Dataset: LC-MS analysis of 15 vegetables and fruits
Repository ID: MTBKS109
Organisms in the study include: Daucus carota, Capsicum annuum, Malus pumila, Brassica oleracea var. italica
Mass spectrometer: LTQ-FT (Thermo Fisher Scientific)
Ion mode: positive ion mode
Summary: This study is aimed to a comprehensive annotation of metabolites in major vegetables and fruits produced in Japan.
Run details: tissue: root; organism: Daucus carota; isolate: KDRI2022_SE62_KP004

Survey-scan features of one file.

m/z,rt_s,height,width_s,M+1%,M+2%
385.113,2338,1.4e4,13,-,-
353.145,2341,5.7e4,13,-,-
822.221,2341,1.8e4,17,-,-
1097.289,2341,1.8e4,38,-,-
1120.616,2341,1.0e4,22,-,-
837.224,2344,6.8e4,20,73,-
1083.320,2344,5.0e4,26,-,-
380.103,2344,1.4e4,29,-,-
903.255,2344,1.3e4,29,-,-
681.222,2347,4.3e4,22,-,-
789.215,2347,4.3e4,19,-,-
750.203,2347,4.2e4,143,-,-
663.211,2347,1.8e4,24,-,-
728.244,2347,1.5e4,29,-,-
750.995,2347,1.3e4,19,-,-
747.864,2347,9.0e3,33,-,-
923.248,2351,7.5e4,19,42,-
562.132,2351,7.0e4,22,56,-
740.187,2351,5.9e4,15,80,-
177.054,2351,5.8e4,22,-,-
938.287,2351,5.1e4,15,52,-
554.147,2351,4.4e4,22,44,-
766.140,2351,4.4e4,19,56,-
384.077,2351,4.0e4,26,34,-
400.160,2351,3.3e4,25,-,-
747.086,2351,3.1e4,43,-,-
748.641,2351,2.9e4,62,-,-
551.174,2351,2.7e4,15,-,-
595.141,2351,2.4e4,19,-,-
962.244,2351,2.4e4,44,-,-
376.091,2351,2.3e4,26,-,-
325.112,2351,2.0e4,15,-,-
736.473,2351,1.8e4,32,-,-
225.076,2351,1.8e4,19,-,-
488.210,2351,1.8e4,19,-,-
387.112,2351,1.7e4,12,-,-
967.423,2351,1.7e4,33,-,-
404.158,2351,1.7e4,26,-,-
422.102,2351,1.5e4,20,-,-
369.116,2351,1.3e4,19,-,-
933.258,2351,1.2e4,66,-,-
247.049,2351,1.1e4,33,-,-
756.201,2351,8.6e3,30,-,-
654.185,2355,7.8e4,12,-,-
395.073,2355,6.9e4,33,23,-
751.183,2355,5.5e4,26,35,-
732.702,2355,5.4e4,15,-,-
575.133,2355,5.2e4,22,37,-
302.105,2355,3.9e4,16,-,-
427.081,2355,2.0e4,26,-,-
561.199,2355,1.7e4,49,-,-
451.056,2355,1.6e4,26,-,-
404.228,2355,1.5e4,16,-,-
1380.829,2355,1.2e4,32,-,-
676.597,2355,9.3e3,108,-,-
935.246,2360,6.9e4,23,-,-
467.118,2360,5.2e4,26,-,-
432.259,2360,3.5e4,16,-,-
436.339,2360,5.4e3,36,-,-
468.144,2363,7.9e4,15,-,-
705.284,2363,4.8e4,15,-,-
537.124,2363,3.5e4,19,-,-
451.122,2363,2.9e4,18,-,-
945.190,2363,2.1e4,19,-,-
607.201,2363,1.9e4,19,-,-
441.100,2363,1.6e4,22,-,-
642.236,2363,1.2e4,26,-,-
589.191,2363,1.2e4,36,-,-
484.199,2367,3.9e4,18,-,-
489.173,2367,3.6e4,18,-,-
743.203,2367,2.3e4,30,-,-
484.146,2367,1.1e4,30,-,-
145.049,2367,6.6e3,133,-,-
487.144,2370,3.7e4,18,-,-
951.276,2370,3.2e4,26,-,-
553.118,2370,1.6e4,26,-,-
617.339,2370,1.6e4,14,-,-
422.201,2370,1.5e4,14,-,-
635.233,2374,4.7e4,14,-,-
488.171,2374,4.6e4,16,-,-
260.113,2374,2.9e4,16,-,-
280.081,2374,1.8e4,23,-,-
917.233,2374,1.0e4,39,-,-
500.169,2377,1.4e4,31,-,-
372.130,2377,8.1e3,20,-,-
685.256,2381,1.1e4,20,-,-
1221.296,2383,6.9e4,16,57,-
605.186,2383,2.1e4,20,-,-
480.110,2383,1.8e4,16,-,-
982.313,2383,1.7e4,16,-,-
933.243,2383,1.3e4,35,-,-
416.208,2383,7.9e3,16,-,-
750.972,2383,7.1e3,16,-,-
959.225,2387,2.9e4,13,-,-
903.252,2387,2.5e4,20,61,-
771.211,2387,2.0e4,16,-,-
488.096,2387,1.6e4,13,-,-
349.055,2387,1.2e4,20,-,-
844.235,2390,2.2e4,23,89,-
516.165,2393,1.5e4,14,-,-
624.183,2393,1.3e4,20,-,-
756.702,2393,8.7e3,31,-,-
417.102,2397,4.0e4,23,-,-
399.128,2397,3.5e4,15,-,-
363.071,2397,3.4e4,38,-,-
381.081,2397,3.1e4,33,-,-
369.117,2397,1.8e4,25,-,-
343.139,2397,1.1e4,25,-,-
177.055,2397,8.3e3,21,-,-
199.029,2397,6.0e3,49,-,-
417.666,2401,5.6e4,23,45,-
705.282,2401,4.8e4,40,-,-
395.074,2401,1.3e4,17,-,-
199.987,2401,6.5e3,129,-,-
363.165,2405,6.8e4,17,-,-
743.199,2405,2.0e4,51,-,-
650.113,2405,1.6e4,22,-,-
446.178,2410,5.0e4,31,56,-
425.201,2410,2.5e4,40,-,-
474.124,2410,2.0e4,28,-,-
486.154,2415,4.1e4,20,-,-
586.343,2415,2.0e4,15,-,-
751.775,2415,1.5e4,104,-,-
611.602,2415,1.2e4,96,-,-
260.113,2420,5.2e4,42,-,-
370.170,2420,3.7e4,24,-,-
210.076,2420,3.1e4,24,-,-
843.094,2420,3.0e4,68,-,-
964.824,2420,2.0e4,71,-,-
548.234,2425,5.1e4,24,-,-
602.273,2425,4.3e4,24,-,-
541.131,2425,3.7e4,19,-,-
525.157,2425,3.1e4,19,31,-
1081.288,2425,3.0e4,36,-,-
492.243,2425,2.9e4,18,-,-
598.122,2425,2.6e4,19,-,-
324.634,2425,2.2e4,47,-,-
573.136,2425,2.1e4,19,-,-
610.565,2425,1.6e4,109,-,-
287.221,2425,1.1e4,35,-,-
524.213,2430,4.8e4,17,26,-
457.207,2430,2.2e4,18,-,-
414.195,2430,1.1e4,28,-,-
327.122,2434,9.4e3,15,-,-
345.154,2438,6.7e4,18,-,-
385.147,2438,2.2e4,15,-,-
401.121,2438,2.2e4,30,-,-
408.222,2438,2.1e4,30,-,-
441.873,2438,1.0e4,29,-,-
663.175,2442,3.0e4,18,-,-
647.195,2442,2.4e4,26,-,-
589.191,2442,1.6e4,40,-,-
839.163,2442,1.0e4,77,-,-
610.213,2445,7.6e4,30,32,-
248.113,2445,5.6e4,22,-,-
432.185,2445,1.6e4,18,-,-
392.288,2445,7.5e3,58,-,-
919.749,2448,5.4e4,14,-,-
756.200,2448,4.9e4,18,80,-
416.210,2448,2.4e4,22,-,-
631.142,2448,1.7e4,14,-,-
962.235,2448,1.5e4,25,-,-
545.168,2448,1.1e4,22,-,-
1099.308,2452,3.8e4,15,-,-
467.155,2452,3.0e4,18,-,-
600.256,2452,1.4e4,28,-,-
967.409,2452,1.4e4,38,-,-
905.259,2452,1.1e4,22,-,-
749.425,2452,7.9e3,42,-,-
917.239,2452,7.5e3,22,-,-
602.274,2456,4.1e4,18,-,-
369.118,2456,1.0e4,24,-,-
379.100,2460,1.4e4,12,-,-
656.218,2463,7.5e4,18,35,-
1100.343,2463,3.6e4,16,50,-
650.116,2463,2.0e4,29,-,-
349.055,2463,7.2e3,16,-,-
481.169,2466,3.1e4,16,-,-
775.210,2466,1.5e4,13,-,-
287.055,2466,1.4e4,44,-,-
903.242,2466,1.3e4,39,61,-
789.215,2466,8.1e3,13,-,-
551.212,2469,8.0e4,16,32,-
462.160,2469,5.2e4,21,-,-
475.144,2469,3.4e4,21,-,-
586.249,2469,2.9e4,16,-,-
358.149,2472,5.8e4,17,-,-
644.240,2472,9.5e3,15,-,-
1124.102,2472,9.4e3,28,-,-
919.743,2476,3.5e4,18,-,-
787.269,2476,2.9e4,15,-,-
434.202,2476,2.7e4,18,-,-
436.342,2476,9.1e3,66,-,-
493.095,2480,5.0e4,18,18,-
223.060,2480,3.5e4,20,-,-
559.218,2480,1.6e4,30,-,-
846.065,2480,8.9e3,25,-,-
388.196,2484,7.8e4,20,-,-
343.139,2484,7.2e4,20,-,-
381.094,2484,5.5e4,20,-,-
365.120,2484,4.3e4,20,-,-
248.113,2484,2.5e4,23,-,-
685.271,2484,2.3e4,19,-,-
616.261,2484,2.1e4,20,-,-
419.169,2484,1.1e4,20,-,-
604.290,2488,7.5e4,15,36,-
551.140,2488,5.5e4,23,37,-
713.156,2492,5.5e4,15,34,-
414.194,2492,2.1e4,18,-,-
343.102,2492,1.8e4,15,-,-
458.129,2496,7.7e4,18,-,-
602.275,2496,3.9e4,14,25,-
459.109,2496,2.5e4,18,-,-
356.134,2496,2.2e4,18,-,-
479.059,2496,1.6e4,15,-,-
968.280,2499,6.4e4,19,36,-
486.160,2499,5.8e4,23,-,-
949.259,2499,4.1e4,23,60,-
463.145,2499,1.4e4,14,-,-
356.106,2499,8.9e3,59,-,-
805.218,2502,7.4e4,19,44,-
363.180,2502,5.4e4,15,-,-
390.139,2502,3.6e4,19,-,-
345.169,2502,3.1e4,16,-,-
449.166,2502,1.4e4,15,-,-
553.119,2502,9.9e3,23,-,-
919.042,2502,8.8e3,22,-,-
358.150,2506,6.8e4,19,-,-
386.180,2506,3.6e4,16,-,-
399.129,2506,2.6e4,22,-,-
305.065,2506,2.1e4,19,-,-
282.097,2511,1.7e4,24,-,-
631.203,2515,3.6e4,13,-,-
265.143,2515,3.6e4,17,-,-
671.125,2515,2.4e4,13,-,-
417.102,2515,2.0e4,13,-,-
847.060,2515,1.9e4,47,-,-
677.020,2518,7.0e4,47,-,-
1304.358,2518,6.9e4,16,-,-
386.097,2518,6.7e4,33,-,-
501.160,2518,5.9e4,20,-,-
614.738,2518,4.9e4,37,-,-
747.087,2518,3.7e4,97,-,-
674.482,2518,3.5e4,37,-,-
287.054,2518,3.4e4,18,-,-
454.134,2518,3.2e4,24,-,-
163.039,2518,2.9e4,24,-,-
903.255,2518,2.8e4,16,-,-
610.566,2518,2.6e4,39,-,-
967.416,2518,2.6e4,37,-,-
484.145,2518,2.1e4,28,-,-
498.164,2518,2.1e4,21,-,-
771.211,2518,1.9e4,13,-,-
611.601,2518,1.5e4,21,-,-
750.980,2518,1.2e4,37,-,-
342.042,2521,2.6e4,24,-,-
615.790,2521,2.0e4,65,-,-
426.102,2521,1.9e4,17,-,-
736.444,2521,1.6e4,57,-,-
745.533,2521,1.1e4,32,-,-
294.263,2521,1.0e4,223,-,-
547.108,2523,6.7e4,24,29,-
473.201,2523,6.1e4,17,-,-
410.108,2523,4.2e4,24,-,-
349.055,2523,3.1e4,28,-,-
406.552,2523,2.8e4,24,-,-
456.113,2523,2.6e4,28,-,-
359.077,2523,1.6e4,17,-,-
398.108,2523,1.6e4,14,-,-
545.092,2526,7.6e4,24,22,-
755.106,2526,6.3e4,28,40,-
324.107,2526,5.6e4,24,-,-
490.227,2526,3.3e4,20,-,-
787.045,2526,3.3e4,24,-,-
760.085,2526,2.6e4,17,69,-
365.051,2526,2.1e4,28,-,-
1099.183,2526,2.0e4,17,-,-
935.132,2526,1.9e4,14,-,-
577.053,2526,1.8e4,12,-,-
1152.103,2526,1.3e4,14,-,-
399.165,2526,1.2e4,52,-,-
405.021,2529,7.1e4,37,18,-
771.078,2529,5.2e4,28,-,-
569.069,2529,3.4e4,24,64,-
182.053,2529,2.8e4,28,-,-
1081.300,2529,2.4e4,21,-,-
757.072,2529,2.0e4,24,-,-
943.618,2529,1.9e4,21,-,-
415.188,2532,2.7e4,21,-,-
1124.103,2532,1.9e4,33,-,-
959.674,2532,1.6e4,63,-,-
581.155,2532,9.8e3,19,-,-
384.137,2532,7.8e3,17,-,-
416.212,2535,1.7e4,18,-,-
600.256,2535,1.6e4,50,-,-
414.195,2535,9.7e3,18,-,-
743.215,2539,6.1e4,18,-,-
372.093,2539,1.1e4,20,-,-
864.254,2543,6.5e4,20,39,-
554.221,2543,2.8e4,12,-,-
616.259,2543,1.9e4,21,-,-
526.224,2543,1.4e4,22,-,-
237.087,2543,8.5e3,54,-,-
1095.297,2547,6.0e4,21,49,-
537.124,2551,4.7e4,22,-,-
428.166,2551,1.4e4,17,-,-
889.236,2551,1.4e4,201,-,-
744.210,2551,9.4e3,30,-,-
443.118,2556,3.2e4,35,-,-
425.109,2556,2.0e4,24,-,-
1081.285,2556,1.8e4,26,-,-
606.221,2556,1.8e4,25,-,-
456.186,2556,1.7e4,18,-,-
411.139,2560,3.0e4,22,-,-
752.203,2560,2.8e4,22,-,-
492.243,2560,2.4e4,26,-,-
308.076,2565,6.4e4,30,-,-
177.054,2565,3.5e4,22,-,-
781.195,2565,2.7e4,18,-,-
434.202,2565,2.4e4,65,-,-
604.288,2565,2.1e4,40,-,-
446.165,2565,1.5e4,18,-,-
265.576,2565,1.4e4,21,-,-
1380.793,2565,1.4e4,39,-,-
325.103,2565,9.8e3,30,-,-
458.164,2565,8.3e3,26,-,-
236.092,2565,6.0e3,48,-,-
391.099,2571,6.0e4,26,-,-
407.073,2571,5.9e4,26,-,-
775.184,2571,3.7e4,21,39,-
750.202,2571,3.3e4,26,-,-
580.132,2571,3.2e4,18,-,-
614.740,2571,3.2e4,130,-,-
622.316,2571,2.2e4,20,-,-
962.244,2571,1.8e4,42,-,-
676.187,2571,1.4e4,18,-,-
941.279,2571,1.4e4,16,-,-
487.144,2574,3.5e4,20,-,-
685.256,2574,2.0e4,15,-,-
751.775,2574,1.3e4,18,-,-
468.034,2574,9.9e3,26,-,-
749.423,2574,8.4e3,62,-,-
266.232,2574,7.3e3,98,-,-
704.250,2578,4.3e4,26,-,-
693.203,2578,3.6e4,15,-,-
575.175,2578,2.5e4,15,-,-
648.101,2578,2.0e4,26,-,-
743.202,2578,1.6e4,46,-,-
509.127,2578,1.4e4,15,-,-
378.175,2581,3.0e4,25,-,-
608.386,2581,2.7e4,17,-,-
325.210,2586,7.4e3,106,-,-
462.291,2591,2.1e4,17,-,-
404.155,2591,2.1e4,21,-,-
937.245,2591,9.0e3,39,-,-
298.074,2595,4.5e4,27,-,-
490.228,2595,3.8e4,19,-,-
409.089,2595,3.1e4,19,-,-
932.259,2595,2.6e4,21,118,-
339.100,2595,2.1e4,27,-,-
518.259,2595,1.4e4,11,-,-
618.271,2595,1.2e4,19,-,-
763.241,2599,7.7e4,14,34,-
209.081,2599,6.7e4,22,-,-
393.115,2599,4.2e4,22,-,-
748.640,2599,1.6e4,121,-,-
445.170,2599,1.5e4,36,42,-
572.224,2599,1.3e4,12,-,-
938.276,2599,9.7e3,34,-,-
659.160,2599,8.7e3,12,-,-
667.224,2602,7.1e4,20,38,-
702.260,2602,5.8e4,20,27,-
501.159,2602,4.4e4,15,-,-
721.307,2602,3.6e4,27,39,-
541.244,2602,2.9e4,24,27,-
707.216,2602,2.2e4,20,-,-
341.138,2602,1.9e4,12,-,-
723.190,2602,1.8e4,20,-,-
649.210,2602,1.4e4,12,-,-
311.127,2602,1.1e4,15,-,-
363.180,2602,9.1e3,27,-,-
357.119,2602,9.0e3,18,-,-
523.234,2602,9.0e3,21,-,-
195.087,2602,4.6e3,46,-,-
953.251,2605,4.0e4,15,50,-
360.165,2605,3.3e4,18,-,-
414.194,2605,1.9e4,11,-,-
991.214,2605,1.1e4,14,-,-
343.139,2605,1.1e4,14,-,-
325.127,2605,1.0e4,11,-,-
345.158,2605,9.1e3,21,-,-
145.049,2605,6.3e3,36,-,-
396.183,2608,4.0e4,14,-,-
736.315,2608,1.3e4,14,-,-
476.141,2608,1.1e4,20,-,-
918.254,2608,8.2e3,29,-,-
490.157,2608,5.0e3,12,-,-
459.114,2611,4.1e4,20,-,-
511.110,2611,1.7e4,17,-,-
540.243,2611,1.2e4,17,-,-
